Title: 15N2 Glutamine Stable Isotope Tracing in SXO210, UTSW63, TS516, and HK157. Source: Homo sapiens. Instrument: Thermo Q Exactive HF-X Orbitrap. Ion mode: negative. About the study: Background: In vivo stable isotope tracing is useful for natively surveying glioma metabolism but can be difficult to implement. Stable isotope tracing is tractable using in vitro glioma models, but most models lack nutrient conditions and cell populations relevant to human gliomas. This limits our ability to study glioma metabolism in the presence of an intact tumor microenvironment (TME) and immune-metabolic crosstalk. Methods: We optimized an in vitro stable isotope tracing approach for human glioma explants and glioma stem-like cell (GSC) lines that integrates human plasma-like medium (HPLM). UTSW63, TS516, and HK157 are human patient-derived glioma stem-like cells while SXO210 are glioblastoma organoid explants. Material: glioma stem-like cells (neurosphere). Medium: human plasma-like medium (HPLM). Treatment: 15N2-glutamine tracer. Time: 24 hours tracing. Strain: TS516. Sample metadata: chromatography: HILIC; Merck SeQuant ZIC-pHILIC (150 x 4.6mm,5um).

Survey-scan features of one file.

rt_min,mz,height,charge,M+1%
8.05,264.109,5.0e4,-,-
8.05,241.039,4.0e4,-,-
8.05,116.046,3.9e4,-,-
8.07,128.010,2.6e5,-,-
8.07,75.022,9.3e4,-,-
8.07,176.056,5.4e4,-,-
8.07,261.036,4.3e4,-,-
8.07,154.966,4.1e4,-,-
8.07,233.013,3.5e4,-,-
8.08,361.007,2.3e5,-,-
8.08,235.953,1.5e5,-,-
8.08,367.105,1.2e5,-,-
8.08,182.032,1.1e5,-,-
8.08,282.033,7.9e4,-,-
8.08,74.026,6.8e4,-,-
8.08,94.963,4.7e4,-,-
8.08,154.928,4.6e4,-,-
8.08,466.014,4.5e4,-,-
8.08,180.952,3.7e4,-,-
8.10,218.035,2.5e5,-,-
8.10,181.015,2.2e5,-,-
8.10,220.032,8.0e4,-,-
8.10,429.055,8.0e4,-,-
8.10,360.010,7.9e4,-,-
8.10,331.071,7.8e4,-,-
8.10,204.988,7.6e4,-,-
8.10,152.011,7.1e4,-,-
8.10,239.077,6.3e4,-,-
8.10,127.999,6.0e4,-,-
8.10,246.020,5.6e4,-,-
8.10,419.988,5.0e4,-,-
8.10,180.944,3.8e4,-,-
8.12,154.026,7.3e5,1,7
8.12,146.045,6.3e5,-,-
8.12,182.058,5.9e5,-,-
8.12,122.985,4.5e5,-,-
8.12,203.067,4.2e5,-,-
8.12,306.173,3.4e5,-,-
8.12,244.059,3.0e5,-,-
8.12,428.058,2.6e5,-,-
8.12,178.972,2.1e5,-,-
8.12,307.172,2.0e5,-,-
8.12,284.098,1.5e5,-,-
8.12,424.033,1.4e5,-,-
8.12,306.046,1.1e5,-,-
8.12,529.121,1.0e5,-,-
8.12,444.032,8.4e4,-,-
8.12,168.083,8.0e4,-,-
8.12,168.002,7.8e4,-,-
8.12,306.060,7.7e4,-,-
8.12,242.149,6.9e4,-,-
8.12,381.988,6.7e4,-,-
8.12,242.009,6.6e4,-,-
8.12,306.103,6.3e4,-,-
8.12,401.991,6.0e4,-,-
8.12,141.013,4.9e4,-,-
8.12,140.012,4.5e4,-,-
8.12,189.077,3.9e4,-,-
8.12,530.118,3.6e4,-,-
8.14,105.032,1.9e5,-,-
8.14,138.982,1.6e5,-,-
8.14,95.976,1.3e5,-,-
8.14,653.139,1.2e5,-,-
8.14,305.044,1.1e5,-,-
8.14,676.119,1.1e5,-,-
8.14,278.000,9.8e4,-,-
8.14,95.962,9.0e4,-,-
8.14,275.054,8.0e4,-,-
8.14,76.521,6.8e4,-,-
8.14,229.096,6.8e4,-,-
8.14,177.034,5.7e4,-,-
8.14,148.015,4.8e4,-,-
8.14,657.124,4.3e4,-,-
8.14,76.770,4.2e4,-,-
8.14,185.056,4.1e4,-,-
8.14,348.039,4.0e4,-,-
8.14,147.030,4.0e4,-,-
8.14,255.238,3.9e4,-,-
8.14,112.004,3.5e4,-,-
8.14,213.990,3.5e4,-,-
8.16,273.086,7.3e5,1,14
8.16,345.029,3.1e5,-,-
8.16,170.019,2.6e5,-,-
8.16,245.078,2.5e5,-,-
8.16,254.078,2.0e5,-,-
8.16,664.117,1.9e5,1,24
8.16,368.037,1.8e5,-,-
8.16,210.088,1.6e5,-,-
8.16,350.040,1.4e5,-,-
8.16,160.007,1.4e5,-,-
8.16,654.137,1.3e5,-,-
8.16,76.520,1.3e5,-,-
8.16,404.014,1.2e5,-,-
8.16,289.063,1.2e5,-,-
8.16,134.047,1.1e5,-,-
8.16,72.009,9.5e4,-,-
8.16,693.119,9.2e4,-,-
8.16,186.038,8.8e4,-,-
8.16,369.034,8.5e4,-,-
8.16,231.059,8.1e4,-,-
8.16,211.085,7.0e4,-,-
8.16,406.022,6.7e4,-,-
8.16,450.040,6.6e4,-,-
8.16,384.011,6.2e4,-,-
8.16,260.089,6.0e4,-,-
8.16,76.769,5.5e4,-,-
8.16,161.994,5.4e4,-,-
8.16,218.078,4.4e4,-,-
8.16,182.020,4.4e4,-,-
8.16,99.045,4.1e4,-,-
8.16,130.087,3.9e4,-,-
8.16,142.996,3.7e4,-,-
8.18,344.032,7.1e5,1,9
8.18,329.055,6.9e5,1,8
8.18,102.056,6.8e5,-,-
8.18,288.066,2.8e5,1,13
8.18,366.014,1.6e5,-,-
8.18,228.099,1.6e5,-,-
8.18,143.046,1.5e5,-,-
8.18,675.121,1.1e5,-,-
8.18,163.061,1.0e5,-,-
8.18,367.011,9.3e4,-,-
8.18,511.124,9.2e4,-,-
8.18,255.075,8.9e4,-,-
8.18,242.085,4.7e4,-,-
8.18,304.060,4.5e4,-,-
8.18,154.028,4.3e4,-,-
8.18,388.014,4.3e4,-,-
8.18,109.040,4.0e4,-,-
8.18,713.077,3.8e4,-,-
8.18,213.186,3.7e4,-,-
8.20,131.082,6.7e5,-,-
8.20,351.037,1.1e5,-,-
8.20,410.050,9.4e4,-,-
8.20,285.987,7.1e4,-,-
8.20,386.017,6.2e4,-,-
8.20,241.217,5.9e4,-,-
8.20,149.994,5.8e4,-,-
8.22,159.066,9.2e4,-,-
8.22,214.008,8.3e4,-,-
8.22,119.059,5.9e4,-,-
8.22,195.042,5.7e4,-,-
8.22,243.098,3.7e4,-,-
8.24,146.078,7.6e5,-,-
8.24,146.012,6.3e5,-,-
8.24,497.093,1.2e5,-,-
8.24,516.087,1.0e5,-,-
8.24,515.090,9.2e4,-,-
8.24,219.978,6.1e4,-,-
8.24,553.046,5.8e4,-,-
8.24,537.072,5.6e4,-,-
8.24,230.045,5.0e4,-,-
8.24,153.998,4.9e4,-,-
8.24,187.061,4.7e4,-,-
8.24,77.592,3.5e4,-,-
8.24,259.013,3.5e4,-,-
8.24,88.048,3.5e4,-,-
8.26,513.067,9.6e4,-,-
8.26,498.090,8.6e4,-,-
8.26,535.049,8.3e4,-,-
8.26,514.063,8.2e4,-,-
8.26,343.123,7.8e4,-,-
8.26,225.986,7.5e4,-,-
8.26,272.032,7.5e4,-,-
8.26,361.038,7.1e4,-,-
8.26,208.065,7.1e4,-,-
8.26,240.062,7.1e4,-,-
8.26,110.940,6.5e4,-,-
8.26,341.108,5.6e4,-,-
8.26,520.072,5.4e4,-,-
8.26,175.061,4.6e4,-,-
8.28,354.034,5.2e5,-,-
8.28,338.060,5.2e5,1,13
8.28,337.062,5.2e5,-,-
8.28,375.018,5.1e5,1,9
8.28,331.055,5.0e5,-,-
8.28,353.036,4.9e5,-,-
8.28,332.052,4.5e5,-,-
8.28,184.001,3.4e5,-,-
8.28,360.042,3.2e5,-,-
8.28,390.992,2.1e5,-,-
8.28,231.023,1.8e5,-,-
8.28,250.019,1.7e5,-,-
8.28,369.010,1.4e5,-,-
8.28,126.031,9.2e4,-,-
8.28,85.029,9.1e4,-,-
8.28,339.057,9.0e4,-,-
8.28,327.997,8.2e4,-,-
8.28,251.016,6.9e4,-,-
8.28,300.891,6.7e4,-,-
8.28,536.046,6.6e4,-,-
8.28,249.023,6.6e4,-,-
8.28,139.007,5.5e4,-,-
8.28,96.977,5.5e4,-,-
8.28,74.033,4.6e4,-,-
8.28,99.020,4.1e4,-,-
8.29,169.024,6.5e5,-,-
8.29,376.015,3.7e5,1,13
8.29,359.044,3.0e5,-,-
8.29,391.989,2.8e5,-,-
8.29,204.004,2.1e5,-,-
8.29,224.857,1.7e5,-,-
8.29,228.049,1.6e5,-,-
8.29,184.998,1.6e5,-,-
8.29,100.040,1.4e5,-,-
8.29,205.001,9.8e4,-,-
8.29,370.007,9.6e4,-,-
8.29,355.031,9.5e4,-,-
8.29,206.001,9.1e4,-,-
8.29,232.020,9.0e4,-,-
8.29,320.011,8.3e4,-,-
8.29,241.960,7.9e4,-,-
8.29,230.032,7.3e4,-,-
8.29,244.022,6.4e4,-,-
8.29,307.114,6.0e4,-,-
8.29,170.012,5.9e4,-,-
8.29,488.161,5.7e4,-,-
8.29,157.062,5.4e4,-,-
8.29,261.036,4.4e4,-,-
8.29,171.031,4.2e4,-,-
8.31,213.005,7.4e5,-,-
8.31,266.004,2.7e5,-,-
8.31,250.031,2.1e5,-,-
8.31,251.028,1.5e5,-,-
8.31,172.044,1.2e5,-,-
8.31,267.001,9.5e4,-,-
8.31,367.052,9.2e4,-,-
8.31,480.183,7.6e4,-,-
8.31,102.053,6.7e4,-,-
8.31,226.983,4.7e4,-,-
8.31,281.978,4.4e4,-,-
8.33,302.062,1.8e5,-,-
8.33,116.071,1.3e5,-,-
8.33,373.060,7.1e4,-,-
8.33,389.034,5.6e4,-,-
8.33,401.130,4.9e4,-,-
8.35,161.058,7.8e5,-,-
8.35,182.043,4.0e5,-,-
8.35,301.065,1.9e5,-,-
8.35,198.017,1.6e5,-,-
8.35,199.014,5.0e4,-,-
8.35,379.082,4.0e4,-,-
8.37,89.025,3.1e5,-,-
8.37,142.051,1.5e5,-,-
8.37,183.040,9.0e4,-,-
8.37,264.046,7.4e4,-,-
8.37,280.020,7.1e4,-,-
8.39,217.007,1.6e5,1,18
8.39,487.100,4.0e4,-,-
8.39,333.992,3.8e4,-,-
8.39,330.919,3.6e4,-,-
8.41,288.046,7.1e5,1,9
8.41,154.012,6.3e5,-,-
8.41,115.003,6.1e5,-,-
8.41,251.989,2.7e5,-,-
8.41,155.009,2.6e5,-,-
8.41,114.019,2.6e5,-,-
8.41,202.072,2.4e5,-,-
8.41,169.986,2.2e5,-,-
8.41,189.988,1.3e5,-,-
8.41,303.023,1.3e5,-,-
8.41,304.020,1.1e5,-,-
8.41,309.031,1.0e5,-,-
8.41,346.987,9.9e4,-,-
8.41,252.986,9.1e4,-,-
8.41,325.005,9.0e4,-,-
8.41,331.013,8.7e4,-,-
8.41,347.984,8.6e4,-,-
8.41,310.028,8.2e4,-,-
8.41,170.983,7.5e4,-,-
8.41,122.022,7.4e4,-,-
8.41,236.004,6.9e4,-,-
8.41,362.961,6.5e4,-,-
8.41,211.970,5.5e4,-,-
8.41,291.981,5.5e4,-,-
8.41,88.056,5.4e4,-,-
8.41,96.977,5.0e4,-,-
8.41,190.986,4.9e4,-,-
8.43,236.015,2.7e5,-,-
8.43,237.012,1.2e5,-,-
8.43,428.026,9.6e4,-,-
8.43,214.033,9.3e4,-,-
8.43,218.004,8.9e4,-,-
8.43,429.058,7.2e4,-,-
8.43,227.944,6.7e4,-,-
8.43,332.010,6.6e4,-,-
8.43,267.963,6.1e4,-,-
8.43,121.004,5.7e4,-,-
8.43,484.050,4.1e4,-,-
8.43,169.011,3.7e4,-,-
8.43,351.038,3.5e4,-,-
8.45,430.054,5.5e4,-,-
8.45,195.905,3.8e4,-,-
8.47,173.045,7.5e4,-,-
8.47,302.890,5.0e4,-,-
8.47,260.918,4.7e4,-,-
8.47,139.015,3.6e4,-,-
8.49,164.011,6.3e5,2,10
8.49,351.012,6.3e5,1,13
8.49,116.972,2.0e5,-,-
8.49,95.980,8.5e4,-,-
8.49,118.969,6.4e4,-,-
8.49,333.023,6.1e4,-,-
8.49,94.925,4.6e4,-,-
8.49,117.055,4.4e4,-,-
8.49,155.947,4.4e4,-,-
8.49,280.903,3.9e4,-,-
8.49,229.083,3.6e4,-,-
8.51,366.986,3.3e5,1,10
8.51,336.898,1.8e5,1,22
8.51,218.067,1.6e5,-,-
8.51,433.015,1.5e5,-,-
8.51,291.083,1.1e5,-,-
8.51,346.993,9.5e4,-,-
8.51,276.931,8.7e4,-,-
8.51,209.934,8.6e4,-,-
8.51,280.103,8.3e4,-,-
8.51,219.064,7.9e4,-,-
8.51,259.920,5.7e4,-,-
8.51,92.928,5.3e4,-,-
8.51,380.905,4.7e4,-,-
8.51,147.056,4.1e4,-,-
8.53,232.979,1.8e5,-,-
8.53,215.067,1.6e5,-,-
8.53,235.953,1.3e5,-,-
8.53,448.989,1.0e5,-,-
8.53,220.887,8.0e4,-,-
8.53,254.961,7.7e4,-,-
8.53,344.005,5.6e4,-,-
8.53,456.857,5.3e4,-,-
8.53,362.906,5.3e4,-,-
8.53,350.040,4.6e4,-,-
8.53,292.891,4.6e4,-,-
8.53,96.960,4.3e4,-,-
8.53,238.910,3.9e4,-,-
8.53,211.931,3.8e4,-,-
8.53,176.983,3.8e4,-,-
8.55,154.947,4.3e5,-,-
8.55,232.924,2.8e5,-,-
8.55,173.957,2.0e5,1,12
8.55,213.016,1.1e5,-,-
8.55,257.924,1.0e5,-,-
8.55,204.913,6.2e4,-,-
8.55,286.916,5.6e4,-,-
8.55,272.883,4.8e4,-,-
8.55,538.860,4.2e4,-,-
8.55,233.924,4.1e4,-,-
8.57,210.931,3.2e5,-,-
8.57,72.993,2.6e5,-,-
8.57,194.905,2.0e5,-,-
8.57,313.053,1.3e5,-,-
8.57,340.924,1.3e5,-,-
8.57,174.954,1.2e5,-,-
8.57,286.912,1.2e5,-,-
8.57,236.918,6.7e4,-,-
8.57,196.983,6.0e4,-,-
8.57,335.902,5.0e4,-,-
8.57,280.957,5.0e4,-,-
8.57,142.996,4.2e4,-,-
8.57,132.982,3.7e4,-,-
8.57,313.931,3.6e4,-,-
8.57,132.946,3.5e4,-,-
8.59,170.045,8.6e4,-,-
8.59,160.949,5.5e4,-,-
8.59,356.898,5.1e4,-,-
8.59,288.909,4.6e4,-,-
8.59,339.927,4.5e4,-,-
8.59,232.059,4.2e4,-,-
8.60,144.066,1.7e5,-,-
8.60,145.050,1.5e5,-,-
8.60,231.062,1.2e5,-,-
8.60,129.032,8.9e4,-,-
8.60,145.063,7.9e4,-,-
8.60,239.016,5.8e4,-,-
8.60,121.004,5.3e4,-,-
8.60,210.038,3.6e4,-,-
8.62,258.038,2.4e5,-,-
8.62,326.000,1.4e5,-,-
8.62,304.018,1.3e5,-,-
8.62,217.083,1.0e5,-,-
8.62,99.045,9.4e4,-,-
8.62,357.947,8.8e4,-,-
8.62,319.992,8.1e4,-,-
8.62,161.993,7.0e4,-,-
8.62,321.962,5.9e4,-,-
8.62,243.062,5.3e4,-,-
8.62,384.831,4.6e4,-,-
8.62,199.967,4.4e4,-,-
8.62,403.911,4.2e4,-,-
8.62,101.042,4.0e4,-,-
8.64,261.072,6.7e5,1,12
8.64,222.015,5.5e5,-,-
8.64,275.125,4.3e5,1,9
8.64,303.013,2.8e5,-,-
8.64,341.973,2.3e5,-,-
8.64,217.989,2.2e5,-,-
8.64,197.970,1.7e5,-,-
8.64,262.069,1.2e5,-,-
8.64,318.986,1.1e5,-,-
8.64,281.031,9.7e4,-,-
